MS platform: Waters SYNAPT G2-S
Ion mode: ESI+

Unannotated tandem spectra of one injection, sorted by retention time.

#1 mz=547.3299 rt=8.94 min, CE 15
(547.3254) 49; (503.2548) 89; (477.2610) 47; (469.2734) 48; (378.8127) 74; (361.6929) 48; (222.1205) 61; (178.1310) 48; (141.0692) 50; (136.0746) 73; (133.0859) 100; (120.0813) 87; (110.0717) 89; (104.0530) 50

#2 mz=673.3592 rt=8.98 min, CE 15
(673.3624) 48; (671.7950) 48; (663.1378) 56; (593.2709) 42; (568.7968) 46; (568.5457) 78; (568.2915) 100; (568.0423) 66; (555.2961) 45; (201.1045) 47; (169.1332) 66; (153.1033) 62; (129.1020) 59; (119.9856) 43

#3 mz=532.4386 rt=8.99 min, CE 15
(512.2523) 91; (493.4432) 100; (485.2583) 74; (460.0586) 88; (444.6777) 70; (432.1020) 62; (369.1546) 62; (327.6526) 73; (311.1778) 65; (309.1551) 57; (185.0921) 82; (136.0761) 98; (129.1008) 68; (120.0813) 97

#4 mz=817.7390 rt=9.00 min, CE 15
(815.6320) 82; (813.7380) 82; (811.1458) 100; (809.8106) 85; (808.9136) 85; (804.3572) 74; (799.6362) 71; (784.1968) 73; (773.1931) 75; (756.7136) 91; (756.3924) 70; (751.5835) 73; (749.6385) 72; (559.7316) 66

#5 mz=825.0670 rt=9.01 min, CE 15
(821.3908) 90; (819.3889) 81; (818.1438) 62; (816.9893) 61; (815.7137) 86; (809.5038) 81; (808.1246) 89; (804.6921) 63; (762.9588) 100; (740.4897) 83; (727.6783) 62; (726.5904) 59; (686.6978) 85; (171.1144) 69

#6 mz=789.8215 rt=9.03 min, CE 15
(789.8195) 100; (788.2052) 28; (782.3969) 22; (781.3925) 36; (781.0508) 30; (780.9603) 21; (780.3911) 24; (778.4037) 29; (771.7498) 20; (761.5570) 32; (756.9993) 33; (747.8511) 25; (563.6949) 22; (120.0808) 23

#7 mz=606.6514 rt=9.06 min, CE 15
(592.9523) 45; (571.6782) 36; (560.7547) 36; (542.7482) 42; (517.2481) 39; (390.2149) 47; (331.0608) 42; (325.3507) 43; (325.1867) 36; (254.1171) 44; (180.1023) 100; (129.1037) 63; (120.0839) 89; (112.0867) 35

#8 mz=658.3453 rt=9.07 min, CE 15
(654.5810) 47; (651.9388) 46; (626.3577) 50; (596.3663) 44; (555.5383) 39; (509.2456) 36; (434.2729) 50; (390.9153) 43; (325.1571) 41; (212.1002) 35; (195.0754) 42; (136.0738) 38; (130.0534) 34; (129.1033) 100

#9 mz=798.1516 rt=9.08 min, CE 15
(795.0918) 60; (780.9655) 68; (720.3906) 57; (717.5812) 63; (717.3463) 59; (685.0844) 82; (666.2069) 62; (636.9508) 100; (565.7647) 66; (532.1841) 63; (332.0266) 57; (244.1325) 80; (136.0778) 60; (126.0542) 81

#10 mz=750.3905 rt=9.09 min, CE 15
(735.3815) 87; (725.3784) 43; (719.3583) 70; (692.6086) 59; (692.3644) 100; (568.5434) 45; (568.2753) 62; (454.2611) 55; (226.1546) 92; (201.1042) 57; (199.1825) 58; (169.1338) 57; (153.1036) 49; (129.1022) 83

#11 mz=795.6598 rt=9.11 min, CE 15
(795.6564) 100; (791.7529) 22; (791.6429) 12; (790.6901) 13; (784.0560) 13; (766.8555) 12; (761.3607) 12; (761.0836) 12; (760.5972) 18; (708.5928) 16; (682.3524) 13; (481.9105) 12; (397.3027) 12; (129.1037) 27

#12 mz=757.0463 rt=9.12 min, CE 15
(757.0556) 100; (752.5750) 54; (746.6346) 59; (745.3547) 48; (743.5845) 56; (732.0616) 59; (719.8841) 52; (715.9263) 50; (714.3159) 55; (705.3293) 57; (687.0935) 49; (679.3359) 58; (599.6280) 49; (575.7977) 48

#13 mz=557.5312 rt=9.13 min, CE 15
(525.9563) 41; (513.7772) 41; (499.2169) 39; (495.2757) 36; (479.1543) 38; (443.2144) 39; (441.7666) 37; (276.1451) 46; (136.0603) 57; (130.0486) 38; (120.0833) 100; (120.0789) 41; (115.0869) 40; (110.0722) 72

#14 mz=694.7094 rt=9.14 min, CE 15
(694.7094) 100; (691.3535) 40; (690.3375) 44; (662.7831) 57; (658.7087) 32; (654.0950) 46; (617.3737) 42; (611.0388) 40; (598.3030) 32; (570.7480) 51; (540.2526) 32; (539.2812) 38; (453.7195) 34; (169.1368) 32

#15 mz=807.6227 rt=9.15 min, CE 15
(805.8699) 57; (801.6730) 60; (792.2285) 74; (791.3299) 63; (789.4035) 62; (782.4848) 48; (779.3569) 76; (757.0489) 62; (726.0897) 63; (680.7039) 100; (663.2883) 72; (650.3568) 48; (461.0787) 57; (129.1034) 84

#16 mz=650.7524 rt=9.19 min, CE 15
(643.2514) 75; (642.3374) 62; (639.4539) 73; (635.3439) 97; (632.5556) 62; (631.1579) 100; (591.3130) 89; (566.4615) 70; (387.1786) 59; (271.1304) 62; (196.1105) 61; (195.1117) 73; (129.1038) 83; (120.0815) 60

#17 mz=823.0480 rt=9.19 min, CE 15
(818.9963) 66; (817.1768) 63; (816.6411) 67; (803.7358) 64; (791.9243) 69; (783.3969) 63; (778.0464) 60; (765.6328) 100; (730.3544) 66; (719.3914) 72; (685.6061) 85; (337.0785) 65; (129.1016) 61; (110.0707) 86

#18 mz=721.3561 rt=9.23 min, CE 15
(721.3529) 92; (718.5436) 77; (712.3306) 56; (707.1398) 56; (702.7947) 47; (657.3305) 60; (650.3321) 62; (612.3155) 47; (482.7488) 46; (418.1762) 47; (141.1022) 58; (129.1018) 100; (120.0798) 59; (110.0719) 46

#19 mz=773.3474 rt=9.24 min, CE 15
(769.3743) 91; (761.8866) 89; (759.3597) 79; (744.3211) 78; (694.5568) 100; (672.0041) 65; (622.3112) 89; (596.2222) 77; (556.0280) 65; (381.1843) 64; (363.2112) 73; (157.0973) 65; (129.0999) 66; (129.0680) 72

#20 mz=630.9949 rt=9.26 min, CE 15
(631.0029) 100; (628.3075) 31; (599.9940) 27; (581.9886) 27; (579.2265) 45; (571.8344) 27; (489.2106) 27; (247.0782) 30; (225.1741) 27; (195.1152) 28; (169.1360) 30; (129.1027) 63; (120.0815) 61; (110.0704) 33

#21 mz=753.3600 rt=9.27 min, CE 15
(753.3647) 100; (751.2822) 36; (748.3548) 46; (748.0074) 36; (739.0244) 32; (726.7977) 29; (724.6718) 38; (724.3499) 41; (724.3326) 34; (724.0142) 40; (721.1357) 28; (690.1300) 44; (614.3025) 30; (418.1916) 30

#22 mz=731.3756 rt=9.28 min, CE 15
(684.2778) 58; (677.5928) 47; (676.3169) 55; (676.0974) 50; (675.3629) 50; (669.3020) 44; (629.5096) 54; (613.1909) 46; (510.5421) 56; (235.1169) 52; (181.0971) 63; (129.1021) 100; (120.0843) 45; (120.0782) 54

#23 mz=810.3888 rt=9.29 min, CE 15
(810.3819) 84; (806.3946) 93; (803.7305) 73; (773.0603) 81; (771.1351) 96; (770.6585) 71; (770.6456) 88; (770.3978) 83; (770.1384) 100; (766.3596) 84; (700.8709) 88; (688.0898) 78; (648.0553) 75; (129.1026) 92

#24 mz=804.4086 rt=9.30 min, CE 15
(804.4075) 100; (802.2563) 30; (801.9066) 40; (783.7752) 26; (759.0522) 27; (736.0027) 23; (680.3259) 26; (673.2941) 24; (622.7772) 25; (621.8248) 28; (607.2850) 27; (136.0750) 27; (129.1004) 34; (110.0721) 37

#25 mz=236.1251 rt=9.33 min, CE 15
(236.1245) 100; (223.0853) 3; (222.0809) 3; (220.0447) 3; (208.1056) 7; (178.0804) 3; (167.9154) 3; (154.9848) 5; (152.0644) 2; (150.9134) 3; (149.9042) 6; (138.9600) 3; (133.9130) 8; (132.9035) 8

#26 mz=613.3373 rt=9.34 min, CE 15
(613.3383) 100; (600.2995) 1; (589.3116) 1; (582.0843) 1; (494.0030) 1; (466.2968) 1; (463.2738) 1; (459.6766) 1; (357.2312) 1; (231.0426) 1; (136.0765) 1; (130.0505) 1; (120.0814) 1; (110.0715) 2

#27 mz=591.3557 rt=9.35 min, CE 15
(585.3166) 54; (583.2887) 48; (570.6175) 72; (542.2970) 51; (493.7299) 65; (487.5963) 55; (482.5006) 58; (476.2314) 48; (436.7266) 58; (226.1537) 63; (203.1001) 57; (129.1037) 100; (120.0802) 73; (110.0702) 52

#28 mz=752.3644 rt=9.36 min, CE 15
(752.3713) 43; (752.3586) 100; (746.1735) 24; (743.6916) 22; (743.1270) 28; (727.3661) 24; (709.8405) 23; (675.3270) 29; (564.2831) 22; (401.1848) 27; (136.0786) 31; (129.1024) 32; (120.0829) 33; (110.0716) 24

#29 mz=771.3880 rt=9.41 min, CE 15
(768.5375) 31; (758.3332) 31; (747.8633) 35; (737.6119) 34; (729.0485) 31; (704.2011) 38; (703.7612) 37; (703.3960) 100; (703.3731) 32; (703.1896) 46; (702.9916) 49; (684.1706) 32; (666.1064) 39; (129.1031) 44

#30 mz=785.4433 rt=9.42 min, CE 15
(785.4481) 71; (783.8987) 90; (783.8690) 60; (776.3156) 61; (772.6985) 81; (764.5925) 66; (756.6570) 56; (738.0696) 60; (729.1752) 59; (694.7337) 62; (689.0119) 100; (624.6388) 56; (226.1196) 66; (129.1020) 68

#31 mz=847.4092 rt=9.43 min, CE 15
(844.0829) 85; (843.5544) 95; (839.2124) 100; (838.0951) 72; (832.9711) 86; (822.9916) 66; (810.8410) 80; (802.6333) 66; (798.3688) 70; (790.9316) 71; (780.6089) 67; (608.8491) 77; (129.1037) 70; (120.0817) 84

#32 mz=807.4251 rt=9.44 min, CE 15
(801.4453) 93; (789.5466) 100; (787.6108) 82; (772.4171) 84; (771.0845) 75; (768.7421) 86; (764.9865) 81; (754.7499) 78; (743.6781) 76; (735.3451) 88; (691.4830) 73; (171.0762) 81; (133.0618) 79; (129.1025) 79

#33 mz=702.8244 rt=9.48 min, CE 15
(698.7968) 45; (697.3830) 63; (690.3427) 47; (648.3498) 57; (638.5565) 46; (630.3309) 47; (614.6179) 43; (612.3181) 56; (558.6106) 44; (136.0755) 54; (130.0511) 48; (110.0710) 47; (104.0525) 82; (102.0554) 100

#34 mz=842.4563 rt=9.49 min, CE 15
(842.4521) 100; (840.4030) 31; (838.3929) 94; (833.9407) 30; (826.3602) 37; (824.6945) 54; (824.5952) 52; (807.7324) 28; (796.8433) 29; (796.6069) 47; (788.9179) 35; (768.5588) 29; (747.4153) 29; (110.0718) 31

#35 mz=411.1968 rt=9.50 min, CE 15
(328.7263) 59; (308.2021) 41; (293.0150) 36; (253.0136) 46; (238.1085) 37; (235.1708) 57; (235.1623) 100; (229.7932) 40; (223.9489) 41; (217.0924) 43; (159.0811) 44; (136.0612) 94; (129.1035) 49; (120.0816) 38

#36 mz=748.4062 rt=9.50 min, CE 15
(745.8952) 65; (745.3652) 100; (740.3943) 72; (739.8937) 72; (739.6265) 61; (725.3472) 63; (697.5303) 69; (684.3267) 66; (625.3298) 64; (588.5250) 66; (235.1167) 83; (173.0946) 70; (129.1009) 56; (120.0834) 77

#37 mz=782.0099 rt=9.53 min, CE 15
(780.3893) 28; (780.3750) 14; (776.4739) 14; (771.3680) 14; (758.0565) 23; (757.7260) 33; (757.3835) 100; (757.0627) 17; (757.0412) 39; (751.7034) 20; (751.3663) 26; (692.8459) 14; (284.1239) 14; (129.1022) 26

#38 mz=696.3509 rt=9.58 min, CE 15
(691.9474) 42; (689.8633) 36; (689.3364) 46; (673.9471) 34; (649.1938) 41; (645.5651) 60; (631.3028) 100; (604.4955) 43; (581.7601) 43; (155.0815) 45; (129.1028) 87; (126.0558) 40; (120.0818) 43; (110.0705) 64

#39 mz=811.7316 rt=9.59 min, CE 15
(808.9175) 56; (807.8721) 55; (796.5482) 51; (795.3717) 66; (758.7275) 58; (715.7909) 54; (700.8308) 56; (699.6576) 53; (672.0128) 50; (660.8704) 50; (141.0993) 65; (136.0760) 54; (129.1038) 100; (110.0722) 97

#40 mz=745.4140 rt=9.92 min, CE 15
(745.4150) 100; (129.1021) 1; (110.0715) 1

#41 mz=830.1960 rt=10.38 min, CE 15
(808.3920) 40; (806.0715) 38; (799.6559) 46; (798.8817) 37; (787.9666) 42; (786.1125) 67; (738.8967) 36; (679.3193) 56; (560.2599) 46; (184.0742) 100; (159.0929) 42; (132.0803) 43; (120.0796) 41; (110.0717) 50

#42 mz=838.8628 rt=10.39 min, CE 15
(832.8461) 57; (822.4413) 45; (809.6196) 44; (804.9654) 45; (798.6162) 76; (741.8936) 62; (482.2649) 60; (383.2301) 46; (238.0787) 44; (200.1042) 45; (136.0750) 75; (129.1025) 77; (120.0812) 79; (110.0726) 100

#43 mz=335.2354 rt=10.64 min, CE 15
(335.2346) 100; (317.2249) 31; (237.1600) 31; (209.1325) 37; (193.1018) 39; (179.0842) 34; (169.1027) 39; (155.0852) 32; (141.0702) 31; (129.8353) 32; (129.0716) 35; (128.0625) 41; (112.9291) 34; (101.8831) 38

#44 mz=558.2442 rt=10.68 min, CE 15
(558.2451) 100; (542.1940) 1; (541.2423) 1; (540.2413) 2; (540.2305) 5; (410.3883) 1; (343.8810) 1

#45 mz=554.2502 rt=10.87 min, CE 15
(554.2452) 100; (538.2357) 5; (537.2390) 14; (536.2347) 63; (519.2276) 12; (518.2361) 11; (518.2227) 27; (502.2162) 5; (501.2270) 7; (501.2169) 15; (500.2136) 71; (430.2415) 7; (429.2377) 26; (411.2267) 19

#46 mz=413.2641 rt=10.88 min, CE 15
(413.2639) 100; (405.8500) 1; (379.9587) 1; (316.1059) 1; (267.1528) 1; (263.1771) 1; (250.1734) 1; (241.7585) 1; (209.1292) 1; (157.0993) 1; (149.0963) 1; (133.1038) 1

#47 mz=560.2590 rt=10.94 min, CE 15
(560.2603) 100; (543.2531) 1; (542.2493) 4

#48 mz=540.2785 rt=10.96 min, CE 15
(521.2651) 33; (504.2547) 32; (503.2593) 61; (487.2457) 28; (486.2471) 70; (485.2490) 100; (415.2715) 32; (414.2657) 64; (396.2572) 68; (315.6620) 50; (203.0654) 44; (149.9995) 45; (148.0058) 29; (148.0016) 47

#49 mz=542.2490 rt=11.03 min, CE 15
(542.2499) 100; (526.2505) 1; (203.0638) 1

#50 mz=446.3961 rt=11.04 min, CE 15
(446.3965) 100; (428.3875) 9; (262.2176) 6; (199.1488) 5; (183.1193) 5; (159.1196) 7; (157.1028) 9; (147.1167) 5; (145.1015) 7; (143.0854) 9; (133.1008) 8; (121.1011) 5; (119.0864) 10; (109.1010) 5

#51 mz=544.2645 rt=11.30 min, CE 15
(544.2651) 100; (526.2537) 1; (502.2310) 1; (222.1150) 1; (118.9980) 1

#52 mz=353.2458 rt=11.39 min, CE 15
(353.2505) 72; (183.1171) 66; (181.0998) 60; (173.1311) 62; (171.1177) 68; (159.1200) 83; (157.1015) 69; (155.0878) 86; (145.1018) 92; (143.0858) 100; (131.0863) 67; (129.0694) 57; (128.0608) 62; (105.0716) 71

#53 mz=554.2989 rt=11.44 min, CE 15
(554.3066) 10; (554.2933) 16; (518.2056) 6; (475.3365) 4; (469.2327) 5; (468.2351) 31; (467.2325) 100; (452.2453) 6; (452.2360) 4; (451.2379) 36; (449.2232) 4; (419.2112) 8; (403.2157) 5; (165.0096) 4

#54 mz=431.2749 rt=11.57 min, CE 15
(431.2748) 100; (413.3020) 1; (213.1638) 1; (199.1468) 1; (194.9584) 2; (185.1334) 1; (159.1169) 1; (157.1008) 1; (145.1011) 1; (119.0844) 1; (105.0690) 1

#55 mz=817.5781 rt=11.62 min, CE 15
(796.9037) 42; (779.4133) 36; (766.4004) 39; (759.4385) 75; (759.4192) 37; (754.7007) 52; (707.3967) 38; (704.8130) 43; (620.3163) 38; (418.1877) 47; (417.1823) 100; (382.2042) 46; (255.2418) 44; (184.0734) 88

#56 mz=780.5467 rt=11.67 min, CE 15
(780.5475) 64; (722.4667) 4; (721.4767) 19; (721.4564) 7; (599.4908) 5; (598.4871) 15; (597.4855) 42; (597.4740) 18; (576.4973) 5; (575.5003) 12; (184.0732) 100; (146.9812) 14; (125.0018) 4; (124.9981) 5

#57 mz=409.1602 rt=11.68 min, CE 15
(409.1605) 100; (289.1031) 1; (223.1482) 1; (159.1175) 1; (105.0718) 1

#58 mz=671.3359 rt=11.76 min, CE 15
(671.3269) 100; (616.9743) 11; (559.3190) 13; (553.3490) 10; (518.3018) 11; (497.3173) 24; (497.2964) 10; (495.3068) 58; (495.2923) 16; (292.0938) 11; (235.1500) 11; (184.0763) 26; (138.0533) 12; (118.9731) 10

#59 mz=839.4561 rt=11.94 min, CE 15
(830.9678) 22; (688.3328) 22; (333.1532) 18; (301.1330) 18; (301.1260) 26; (228.1147) 18; (217.1397) 17; (217.1340) 18; (172.1152) 26; (157.0954) 20; (129.1023) 41; (120.0812) 100; (111.1003) 19; (110.0724) 21

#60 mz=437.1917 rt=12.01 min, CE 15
(437.1918) 100; (303.1194) 1

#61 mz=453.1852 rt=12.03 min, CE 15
(445.5449) 35; (438.3398) 42; (420.3181) 34; (266.1547) 44; (175.1448) 38; (173.1335) 62; (159.1157) 48; (149.1324) 38; (145.1008) 100; (135.0802) 33; (133.1008) 34; (131.0839) 81; (107.0858) 43; (105.0692) 82

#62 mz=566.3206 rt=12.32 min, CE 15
(566.3192) 16; (548.3087) 10; (507.2424) 5; (507.2321) 8; (506.2309) 9; (343.3155) 6; (342.3166) 5; (342.3069) 29; (341.3053) 65; (184.0731) 100; (155.0095) 24; (125.0005) 17; (105.1110) 9; (104.1077) 30

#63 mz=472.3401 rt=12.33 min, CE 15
(472.3333) 100; (454.2993) 48; (412.2511) 66; (335.2582) 78; (307.2050) 58; (213.9711) 51; (201.9735) 45; (173.1320) 70; (161.0943) 57; (159.1153) 51; (145.1001) 49; (133.1019) 51; (109.1030) 70; (107.0848) 91

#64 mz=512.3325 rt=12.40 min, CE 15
(457.2308) 100; (311.2576) 13; (146.9825) 5; (104.1074) 17

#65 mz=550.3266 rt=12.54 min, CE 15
(550.3263) 100; (544.3344) 2; (492.2574) 1; (491.2591) 4; (491.2466) 2; (184.0738) 8; (181.0289) 1; (166.0633) 2; (163.0160) 10; (149.0974) 1; (125.0007) 6; (117.0714) 2; (106.9886) 1; (104.1064) 2

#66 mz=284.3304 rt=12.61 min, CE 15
(284.3305) 100; (184.0737) 1; (105.0704) 1

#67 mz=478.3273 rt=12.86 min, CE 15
(478.3272) 100; (421.2591) 1; (420.2575) 4; (419.2541) 20; (339.2891) 2; (283.2618) 3; (184.0731) 2; (181.0262) 2; (166.0629) 7; (164.0197) 2; (163.0157) 26; (136.9995) 4; (125.0001) 17; (106.9894) 3

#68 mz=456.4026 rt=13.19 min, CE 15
(398.3353) 45; (326.1533) 47; (314.2742) 72; (302.7065) 52; (247.2060) 75; (207.0668) 100; (187.1521) 76; (165.0521) 80; (161.1346) 45; (149.1312) 51; (136.0999) 45; (133.1015) 58; (121.0628) 73; (105.0704) 84

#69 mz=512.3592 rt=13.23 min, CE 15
(512.3618) 13; (494.3548) 4; (493.3458) 7; (473.2686) 3; (328.2995) 2; (328.2899) 3; (186.0769) 9; (185.0765) 32; (184.0733) 100; (166.0646) 3; (127.0043) 3; (125.0001) 26; (105.1095) 12; (104.1077) 28

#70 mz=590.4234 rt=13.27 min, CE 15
(573.4075) 24; (531.2547) 21; (531.2435) 59; (507.2538) 27; (507.2405) 36; (506.2374) 21; (505.2305) 100; (413.2029) 24; (291.2324) 26; (247.2032) 25; (184.0764) 64; (184.0717) 69; (125.0013) 28; (104.1073) 43

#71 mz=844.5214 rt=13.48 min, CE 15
(844.5208) 100; (788.4587) 2; (787.4629) 6; (787.4470) 9; (786.4634) 12; (786.4470) 22; (785.4464) 65; (662.4637) 4; (662.4506) 3; (661.4639) 6; (661.4501) 5; (184.0742) 8; (184.0688) 4; (162.9571) 2

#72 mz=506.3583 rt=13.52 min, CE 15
(506.3582) 100; (462.2653) 1; (448.2886) 4; (447.2858) 15; (311.2967) 1; (184.0721) 2; (181.0254) 2; (166.0627) 6; (164.0189) 1; (163.0157) 18; (137.0006) 3; (125.0002) 12; (109.0996) 1; (106.9901) 3

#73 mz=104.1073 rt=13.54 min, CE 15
(104.1069) 100

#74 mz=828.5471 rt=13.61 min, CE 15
(828.5477) 95; (771.4812) 6; (770.4780) 28; (769.4743) 55; (647.4902) 10; (646.4859) 48; (645.4825) 100; (624.5034) 5; (623.5004) 9; (513.2352) 3; (184.0736) 9; (146.9820) 7

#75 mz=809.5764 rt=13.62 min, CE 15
(809.5782) 5; (186.0778) 4; (185.0766) 11; (184.0734) 100; (125.0002) 6

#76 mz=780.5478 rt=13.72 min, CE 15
(780.5474) 100; (723.4816) 4; (722.4777) 19; (721.4742) 43; (599.4904) 5; (598.4860) 24; (597.4825) 62; (576.5046) 8; (575.5004) 19; (465.2355) 3; (185.0768) 4; (184.0733) 100; (146.9821) 12; (124.9999) 7

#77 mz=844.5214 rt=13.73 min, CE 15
(844.5217) 100; (788.4571) 3; (787.4518) 12; (786.4513) 37; (785.4481) 73; (662.4845) 2; (662.4564) 3; (661.4692) 7; (661.4474) 3; (623.4985) 3; (162.9558) 2

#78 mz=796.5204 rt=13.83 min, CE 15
(796.5214) 100; (741.4465) 4; (739.4551) 12; (738.4526) 32; (737.4487) 69; (673.5057) 3; (672.5001) 10; (671.5010) 9; (671.4857) 3; (617.4503) 10; (613.4794) 4; (613.4560) 4; (575.5009) 5; (184.0735) 38

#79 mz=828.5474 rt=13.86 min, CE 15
(828.5479) 100; (771.4811) 7; (770.4771) 24; (769.4739) 51; (647.4911) 9; (646.4856) 40; (645.4825) 84; (624.5035) 4; (623.5001) 8; (513.2359) 3; (184.0736) 15; (146.9821) 6

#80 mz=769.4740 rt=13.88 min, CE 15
(769.4741) 67; (647.4991) 8; (647.4814) 5; (646.4946) 13; (646.4825) 39; (645.4818) 100; (628.5328) 4; (627.5290) 7; (624.5000) 4; (623.5090) 7; (623.4930) 5; (184.0737) 93; (146.9825) 5; (125.0013) 6

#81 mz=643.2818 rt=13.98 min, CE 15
(643.2824) 100; (625.2743) 3; (482.2363) 2; (481.2298) 11; (465.2305) 3; (464.2270) 8; (464.2174) 5; (463.2206) 52; (401.2638) 10; (361.2723) 5; (283.0183) 39; (265.0078) 13; (203.0525) 6; (176.9923) 6

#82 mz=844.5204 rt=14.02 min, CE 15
(844.5203) 100; (788.4633) 2; (788.4445) 2; (787.4517) 16; (786.4501) 37; (785.4474) 74; (662.4617) 5; (661.4826) 2; (661.4666) 4; (661.4500) 6; (623.5033) 3; (184.0726) 4; (162.9567) 2

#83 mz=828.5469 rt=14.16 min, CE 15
(828.5474) 100; (771.4819) 8; (770.4772) 25; (769.4739) 53; (647.4918) 11; (646.4855) 45; (645.4822) 92; (644.4683) 4; (624.5047) 4; (623.4999) 10; (513.2357) 4; (184.0733) 32; (146.9818) 8; (125.0005) 3

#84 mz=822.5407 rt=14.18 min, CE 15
(822.5380) 60; (767.4716) 4; (767.4543) 8; (765.4916) 3; (764.4714) 12; (764.4508) 3; (763.4752) 14; (763.4572) 25; (762.4462) 3; (643.4648) 27; (639.4764) 3; (185.0763) 6; (184.0733) 100; (125.0012) 5

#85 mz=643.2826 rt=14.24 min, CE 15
(643.2827) 100; (625.2729) 4; (481.2298) 11; (465.2302) 5; (464.2262) 9; (464.2169) 4; (463.2197) 48; (401.2632) 11; (361.2707) 4; (357.0535) 3; (283.0180) 37; (265.0085) 16; (184.0716) 3; (176.9930) 6

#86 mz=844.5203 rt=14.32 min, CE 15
(844.5214) 100; (787.4584) 11; (787.4409) 6; (786.4511) 36; (785.4481) 71; (784.4352) 7; (662.4819) 2; (662.4564) 4; (661.4783) 3; (661.4543) 7; (623.5013) 3; (589.4811) 2; (184.0736) 3; (162.9567) 2

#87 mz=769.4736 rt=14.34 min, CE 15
(769.4734) 11; (646.4866) 7; (645.4802) 14; (627.5303) 2; (623.5037) 2; (185.0767) 4; (184.0735) 100; (124.9998) 7

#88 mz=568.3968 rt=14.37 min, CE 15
(425.3340) 8; (377.2167) 11; (184.0786) 10; (184.0716) 13; (177.1160) 10; (177.1096) 25; (155.0987) 8; (134.0904) 10; (133.0872) 100; (125.0013) 12; (124.0798) 19; (117.0944) 14; (117.0903) 8; (102.0692) 25

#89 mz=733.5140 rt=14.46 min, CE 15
(733.5179) 9; (726.0090) 2; (724.9988) 7; (185.0775) 5; (184.0731) 100; (177.1141) 5; (133.0857) 18; (125.0002) 6; (102.0675) 4

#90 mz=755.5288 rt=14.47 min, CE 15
(755.5357) 2; (185.0767) 4; (184.0735) 100; (125.0002) 6

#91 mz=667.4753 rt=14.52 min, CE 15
(667.4667) 14; (658.9593) 26; (487.2079) 15; (486.2063) 52; (425.3283) 20; (311.2885) 16; (286.9919) 22; (283.2659) 21; (283.2588) 18; (177.1119) 30; (133.0873) 100; (124.0822) 12; (117.0921) 17; (102.0694) 20
